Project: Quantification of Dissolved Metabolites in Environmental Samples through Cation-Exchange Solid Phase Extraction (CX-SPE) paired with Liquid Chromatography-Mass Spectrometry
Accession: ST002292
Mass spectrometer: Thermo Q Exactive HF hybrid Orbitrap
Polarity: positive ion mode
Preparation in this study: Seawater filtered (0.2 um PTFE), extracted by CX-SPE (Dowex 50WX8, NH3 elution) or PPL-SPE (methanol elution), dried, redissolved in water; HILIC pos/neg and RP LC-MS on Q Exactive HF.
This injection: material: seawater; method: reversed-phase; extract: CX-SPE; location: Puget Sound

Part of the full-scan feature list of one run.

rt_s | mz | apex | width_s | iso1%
37 | 102.034 | 6.5e6 | 2 | -
37 | 122.547 | 1.6e6 | 1 | -
37 | 223.989 | 5.7e5 | 1 | -
38 | 214.090 | 1.1e8 | 2 | 11
38 | 118.065 | 1.9e7 | 2 | 9
38 | 142.939 | 1.0e7 | 1 | -
38 | 158.027 | 7.2e6 | 2 | 5
38 | 141.001 | 4.1e6 | 2 | -
38 | 284.870 | 3.0e6 | 1 | -
38 | 154.990 | 1.5e6 | 2 | -
38 | 165.983 | 1.1e6 | 2 | -
38 | 215.090 | 7.7e5 | 2 | -
38 | 212.074 | 5.2e5 | 2 | -
38 | 164.921 | 1.3e7 | 2 | -
38 | 111.021 | 2.5e6 | 1 | -
38 | 139.988 | 2.3e6 | 1 | -
38 | 151.035 | 2.0e6 | 2 | 10
38 | 158.961 | 1.9e6 | 1 | -
38 | 123.041 | 1.8e6 | 2 | -
38 | 199.988 | 1.4e6 | 1 | -
38 | 128.951 | 1.1e6 | 1 | -
38 | 115.964 | 9.2e5 | 1 | -
38 | 113.964 | 9.0e5 | 2 | -
38 | 112.018 | 8.3e5 | 2 | -
38 | 141.984 | 7.7e5 | 1 | -
38 | 169.978 | 7.5e5 | 1 | -
38 | 185.115 | 5.8e5 | 4 | -
38 | 364.811 | 5.7e5 | 1 | -
38 | 184.986 | 5.5e5 | 1 | -
38 | 158.986 | 5.1e5 | 1 | -
38 | 167.013 | 4.2e6 | 3 | 4
38 | 222.879 | 2.9e6 | 2 | -
38 | 125.987 | 2.7e6 | 2 | -
38 | 195.088 | 1.1e6 | 2 | -
38 | 224.876 | 9.1e5 | 2 | -
38 | 180.895 | 5.8e5 | 3 | -
38 | 290.867 | 5.8e5 | 3 | -
39 | 280.838 | 1.6e6 | 2 | -
39 | 282.835 | 1.1e6 | 2 | -
39 | 338.797 | 9.6e5 | 2 | -
39 | 340.794 | 9.0e5 | 2 | -
39 | 167.999 | 7.5e5 | 3 | -
39 | 238.977 | 6.8e5 | 2 | -
39 | 398.752 | 5.8e5 | 2 | -
39 | 130.492 | 6.4e5 | 2 | -
39 | 151.005 | 5.5e5 | 2 | -
39 | 195.994 | 5.3e5 | 3 | -
39 | 156.954 | 5.1e5 | 2 | -
39 | 456.711 | 4.9e5 | 2 | -
39 | 256.821 | 4.0e6 | 2 | -
39 | 254.824 | 3.0e6 | 2 | -
39 | 314.780 | 2.4e6 | 2 | -
39 | 196.865 | 2.1e6 | 2 | -
39 | 198.862 | 2.1e6 | 2 | -
39 | 258.818 | 1.8e6 | 2 | -
39 | 138.907 | 1.8e6 | 2 | -
39 | 372.738 | 1.7e6 | 2 | -
39 | 316.777 | 1.6e6 | 2 | -
39 | 312.783 | 1.5e6 | 2 | -
39 | 374.735 | 1.3e6 | 2 | -
39 | 432.694 | 1.2e6 | 2 | -
39 | 430.697 | 1.1e6 | 2 | -
39 | 140.904 | 1.1e6 | 2 | -
39 | 370.741 | 8.4e5 | 2 | -
39 | 96.922 | 8.0e5 | 3 | -
39 | 200.859 | 6.4e5 | 2 | -
39 | 434.691 | 5.9e5 | 2 | -
39 | 488.656 | 5.5e5 | 2 | -
39 | 376.732 | 5.4e5 | 2 | -
39 | 182.903 | 5.3e5 | 2 | -
39 | 318.774 | 5.1e5 | 2 | -
40 | 183.965 | 3.9e6 | 3 | -
40 | 184.949 | 6.7e5 | 2 | -
40 | 322.811 | 6.5e5 | 2 | -
40 | 490.653 | 6.3e5 | 2 | -
40 | 241.924 | 5.7e5 | 2 | -
40 | 206.931 | 5.6e5 | 2 | -
40 | 299.883 | 5.2e5 | 2 | -
40 | 428.700 | 4.9e5 | 2 | -
40 | 206.894 | 2.3e6 | 3 | -
40 | 208.891 | 1.6e6 | 3 | -
40 | 264.853 | 9.0e5 | 2 | -
40 | 266.850 | 8.6e5 | 2 | -
40 | 324.808 | 8.3e5 | 2 | -
40 | 392.796 | 7.1e5 | 2 | -
40 | 334.837 | 7.0e5 | 2 | -
40 | 332.840 | 6.9e5 | 2 | -
40 | 276.879 | 6.3e5 | 2 | -
40 | 382.767 | 5.5e5 | 2 | -
40 | 216.923 | 8.3e6 | 2 | 2
40 | 236.072 | 3.3e6 | 4 | -
40 | 90.977 | 2.4e6 | 2 | -
40 | 352.898 | 1.4e6 | 1 | -
40 | 342.869 | 1.2e6 | 2 | -
40 | 435.105 | 1.1e6 | 2 | -
40 | 174.011 | 1.0e6 | 3 | -
40 | 274.881 | 1.0e6 | 2 | -
40 | 410.857 | 9.1e5 | 1 | -
40 | 420.885 | 8.7e5 | 1 | -
40 | 284.910 | 8.5e5 | 1 | -
